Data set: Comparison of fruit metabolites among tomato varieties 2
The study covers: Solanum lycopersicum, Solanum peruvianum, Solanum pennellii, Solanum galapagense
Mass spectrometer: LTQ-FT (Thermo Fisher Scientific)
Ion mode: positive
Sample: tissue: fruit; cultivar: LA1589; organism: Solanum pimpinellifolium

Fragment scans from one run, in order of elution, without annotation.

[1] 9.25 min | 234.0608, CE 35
mz_array: [225.132,219.076,216.115,215.135,212.865,206.035,204.118,198.118,193.094,192.075,191.102,190.068,188.023,178.017,174.036,173.077,165.969,162.019,152.995,151.177,150.068,149.196,137.978,131.036,122.054,113.101,95.909,84.084]
intensity_array: [5,5,100,36,13,10,8,40,16,19,2,35,18,3,7,5,2,13,2,2,10,5,6,4,2,12,6,3]

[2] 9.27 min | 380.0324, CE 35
mz_array: [311.951]
intensity_array: [100]

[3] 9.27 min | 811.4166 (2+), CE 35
mz_array: [1223.546,1222.482,1221.402,1166.547,1165.541,1164.495,1066.551,1065.429,995.365,994.505,801.992,794.671,793.664,789.528,788.437,737.544,736.783,728.539,727.786,723.619,722.845,681.047,680.297,671.990,666.460,457.279,456.286,407.259]
intensity_array: [4,7,3,8,20,9,6,4,4,3,3,3,13,3,24,31,100,4,2,6,11,12,50,4,17,2,2,2]

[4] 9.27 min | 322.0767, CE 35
mz_array: [304.091,285.946,275.925,254.112,193.107,179.045,176.174,130.063]
intensity_array: [8,2,3,2,16,2,11,100]

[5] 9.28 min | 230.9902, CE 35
mz_array: [221.960,216.917,214.263,213.173,212.071,203.220,201.993,196.164,189.911,186.930,185.915,179.889,171.080,159.167,148.042,144.110,143.055,139.919,135.142,114.922,101.912]
intensity_array: [8,32,28,59,55,30,27,5,100,22,25,18,28,9,7,8,24,11,4,74,7]

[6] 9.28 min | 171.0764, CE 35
mz_array: [157.064,156.174,155.194,154.137,153.100,151.091,143.158,129.137,127.092,126.150,109.049,97.097]
intensity_array: [15,3,5,4,100,6,42,10,59,9,16,13]

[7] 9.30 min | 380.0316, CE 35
mz_array: [311.964]
intensity_array: [100]

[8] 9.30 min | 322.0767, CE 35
mz_array: [304.013,285.946,276.016,258.125,193.088,176.002,130.060]
intensity_array: [4,1,2,2,12,6,100]

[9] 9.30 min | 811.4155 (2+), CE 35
mz_array: [1359.658,1223.573,1222.482,1221.586,1166.564,1165.475,1164.469,1067.625,1066.476,1065.498,996.548,995.537,994.419,802.723,801.898,794.033,793.214,788.493,737.950,736.930,728.126,722.943,681.465,680.374,667.009,666.225,538.261,308.200]
intensity_array: [1,2,6,2,5,15,7,1,5,3,1,3,2,1,2,7,4,19,3,100,6,12,2,48,3,9,1,2]

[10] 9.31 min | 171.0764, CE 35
mz_array: [168.159,156.025,153.088,150.183,143.028,140.968,139.126,127.103,125.007,109.060,72.071]
intensity_array: [9,4,39,13,14,2,14,16,2,17,100]

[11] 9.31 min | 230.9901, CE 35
mz_array: [216.067,214.100,213.238,203.258,199.151,190.137,185.029,183.026,175.094,159.030,156.891,151.039,146.945,118.973,87.106]
intensity_array: [9,27,100,71,18,63,32,14,13,3,15,9,6,16,14]

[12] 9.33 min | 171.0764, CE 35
mz_array: [153.123,143.163,142.111,139.152,135.152,130.102,125.051,113.082,89.064,86.050,79.033,72.083]
intensity_array: [10,8,2,4,1,1,1,2,100,1,1,11]

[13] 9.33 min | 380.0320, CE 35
mz_array: [311.912]
intensity_array: [100]

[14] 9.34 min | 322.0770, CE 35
mz_array: [304.031,276.055,254.011,193.022,179.136,176.154,160.208,130.024]
intensity_array: [4,3,1,11,1,8,1,100]

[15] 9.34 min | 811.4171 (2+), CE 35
mz_array: [1223.550,1222.480,1221.412,1166.585,1165.598,1164.532,1067.500,1066.558,1065.518,995.450,994.389,802.126,794.711,793.683,789.015,788.289,780.235,737.448,736.791,728.197,722.947,714.027,681.008,680.273,666.397,456.134,439.138,308.278]
intensity_array: [4,8,3,5,22,8,3,8,6,4,2,6,2,10,11,17,2,35,100,5,16,2,11,54,18,2,2,2]

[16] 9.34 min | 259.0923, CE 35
mz_array: [130.083,84.160]
intensity_array: [100,1]

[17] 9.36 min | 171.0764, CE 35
mz_array: [144.884,142.839,139.104,129.957,127.127,113.153,100.942,94.923,83.104,74.874,73.087,72.074]
intensity_array: [7,68,18,7,38,22,4,15,21,7,9,100]

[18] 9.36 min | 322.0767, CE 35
mz_array: [303.874,276.119,193.097,176.090,130.027]
intensity_array: [3,3,13,6,100]

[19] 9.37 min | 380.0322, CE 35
mz_array: [311.954]
intensity_array: [100]

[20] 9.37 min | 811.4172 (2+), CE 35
mz_array: [1223.516,1222.525,1221.514,1166.527,1165.518,1164.517,1066.564,1065.523,995.469,994.563,802.165,793.632,789.067,788.343,780.386,737.417,736.732,728.608,727.786,723.503,722.751,681.069,680.255,671.718,666.887,666.130,538.170,308.298]
intensity_array: [3,10,4,6,19,11,9,4,3,3,6,11,6,18,2,43,100,4,5,3,8,19,55,3,5,10,2,3]

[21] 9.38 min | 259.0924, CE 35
mz_array: [130.078,84.101]
intensity_array: [100,2]

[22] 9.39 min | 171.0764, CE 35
mz_array: [154.178,153.057,142.957,140.906,139.167,135.157,129.133,127.089,125.069,84.059]
intensity_array: [7,100,49,3,32,26,59,7,14,7]

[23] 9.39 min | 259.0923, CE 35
mz_array: [130.057,84.171]
intensity_array: [100,2]

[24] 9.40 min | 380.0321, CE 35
mz_array: [311.949]
intensity_array: [100]

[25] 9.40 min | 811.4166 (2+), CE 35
mz_array: [1359.679,1223.579,1222.576,1221.743,1166.536,1165.533,1164.488,1067.397,1066.457,1065.389,995.510,994.504,801.828,794.436,793.675,788.486,737.527,736.821,729.001,728.096,723.432,722.790,714.251,681.031,680.254,666.933,666.193,308.210]
intensity_array: [2,2,7,3,7,15,9,3,8,5,3,2,3,3,9,19,25,100,2,7,2,10,2,16,45,3,15,4]

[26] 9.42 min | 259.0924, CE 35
mz_array: [130.169,84.131]
intensity_array: [100,1]

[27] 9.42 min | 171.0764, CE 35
mz_array: [156.101,153.157,138.894,135.139,89.110,73.060,72.098]
intensity_array: [1,24,6,3,100,2,20]

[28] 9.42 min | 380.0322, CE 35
mz_array: [311.967]
intensity_array: [100]

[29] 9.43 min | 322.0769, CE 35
mz_array: [304.000,193.152,176.195,130.077]
intensity_array: [2,5,3,100]

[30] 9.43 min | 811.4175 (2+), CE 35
mz_array: [1223.440,1222.412,1221.540,1166.500,1165.532,1164.653,1066.464,1065.451,995.310,994.369,801.965,794.452,793.641,789.555,788.540,738.073,737.040,736.431,728.684,727.739,723.127,722.470,681.054,680.251,671.684,667.067,666.237,308.223]
intensity_array: [3,7,3,6,16,10,8,4,4,2,4,2,10,3,23,5,100,30,3,4,11,3,15,49,3,4,15,3]

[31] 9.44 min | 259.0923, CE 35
mz_array: [130.108,84.139]
intensity_array: [100,1]

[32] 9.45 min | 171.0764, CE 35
mz_array: [153.133,143.172,141.116,135.176,127.170,126.142,125.120,101.141,83.060]
intensity_array: [100,43,11,7,23,15,19,11,10]

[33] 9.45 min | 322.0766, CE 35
mz_array: [304.063,276.291,247.133,193.116,176.111,130.138]
intensity_array: [3,2,1,10,7,100]

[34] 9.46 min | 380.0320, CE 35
mz_array: [311.977]
intensity_array: [100]

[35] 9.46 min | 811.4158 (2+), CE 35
mz_array: [1223.610,1222.593,1221.680,1166.512,1165.522,1164.466,1067.575,1066.445,1065.435,995.489,994.403,802.124,794.500,793.595,789.015,788.377,736.995,728.012,723.651,722.830,680.988,680.224,667.044,666.198,555.298,456.297,421.323,308.203]
intensity_array: [2,6,3,5,16,6,1,5,3,3,2,3,2,8,5,12,100,5,3,10,9,34,3,11,1,2,1,2]

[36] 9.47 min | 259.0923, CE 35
mz_array: [130.080,84.125]
intensity_array: [100,1]

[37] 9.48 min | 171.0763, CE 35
mz_array: [154.053,153.032,143.093,139.178,135.041,130.038,115.013,110.968,101.056,98.986,97.128,83.007]
intensity_array: [5,88,100,12,20,4,3,27,18,6,4,3]

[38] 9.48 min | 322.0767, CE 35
mz_array: [304.041,276.101,193.043,176.123,130.075]
intensity_array: [1,1,5,3,100]

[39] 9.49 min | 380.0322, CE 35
mz_array: [311.957]
intensity_array: [100]

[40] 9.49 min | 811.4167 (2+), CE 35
mz_array: [1223.623,1222.483,1221.495,1166.544,1165.487,1164.489,1066.492,1065.491,995.522,994.465,801.762,793.933,793.325,789.145,788.366,764.415,738.028,737.390,736.728,728.307,727.681,723.450,722.761,680.997,680.236,667.105,666.151,308.191]
intensity_array: [4,10,4,6,22,6,9,5,3,3,3,7,10,7,23,3,6,41,100,5,3,6,17,23,61,2,15,3]

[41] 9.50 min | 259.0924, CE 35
mz_array: [130.062,84.195]
intensity_array: [100,1]

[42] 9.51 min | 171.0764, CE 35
mz_array: [152.988,143.053,138.990,124.880,100.970,99.085,95.116,89.124,73.080]
intensity_array: [19,12,7,2,5,3,2,100,1]

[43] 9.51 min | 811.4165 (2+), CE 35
mz_array: [1223.560,1222.469,1221.464,1166.406,1165.543,1164.594,1137.581,1066.514,1065.501,995.469,994.496,801.821,794.793,793.689,788.596,737.894,736.923,728.574,727.895,723.426,722.731,681.605,680.394,671.565,666.961,666.253,611.906,439.192]
intensity_array: [2,6,3,5,14,7,1,6,3,4,2,1,1,8,21,6,100,2,3,5,7,2,48,2,4,9,1,1]

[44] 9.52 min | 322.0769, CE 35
mz_array: [304.058,276.112,193.085,176.032,130.008]
intensity_array: [2,1,5,3,100]

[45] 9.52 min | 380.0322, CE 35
mz_array: [311.968]
intensity_array: [100]

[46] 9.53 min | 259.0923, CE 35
mz_array: [130.102,84.093]
intensity_array: [100,2]

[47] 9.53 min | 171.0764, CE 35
mz_array: [157.078,153.841,153.140,139.166,129.060,127.063,112.134,110.999,108.996,107.077,93.098,91.052,69.073,57.089]
intensity_array: [8,3,100,13,39,10,3,18,6,2,7,6,6,3]

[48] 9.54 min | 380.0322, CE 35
mz_array: [311.958]
intensity_array: [100]

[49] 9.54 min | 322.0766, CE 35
mz_array: [193.140,176.118,130.048]
intensity_array: [4,2,100]

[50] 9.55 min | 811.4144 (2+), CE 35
mz_array: [1223.512,1222.536,1221.578,1166.581,1165.548,1164.470,1067.530,1066.514,1065.472,995.527,994.402,802.274,794.502,793.654,788.546,737.466,736.780,728.137,723.001,714.416,681.489,680.854,680.215,672.034,667.032,666.247,439.126,308.176]
intensity_array: [3,9,4,6,14,9,3,5,6,3,3,3,2,11,23,35,100,6,17,2,3,16,47,3,3,13,3,2]

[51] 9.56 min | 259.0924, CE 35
mz_array: [130.085,84.199]
intensity_array: [100,1]
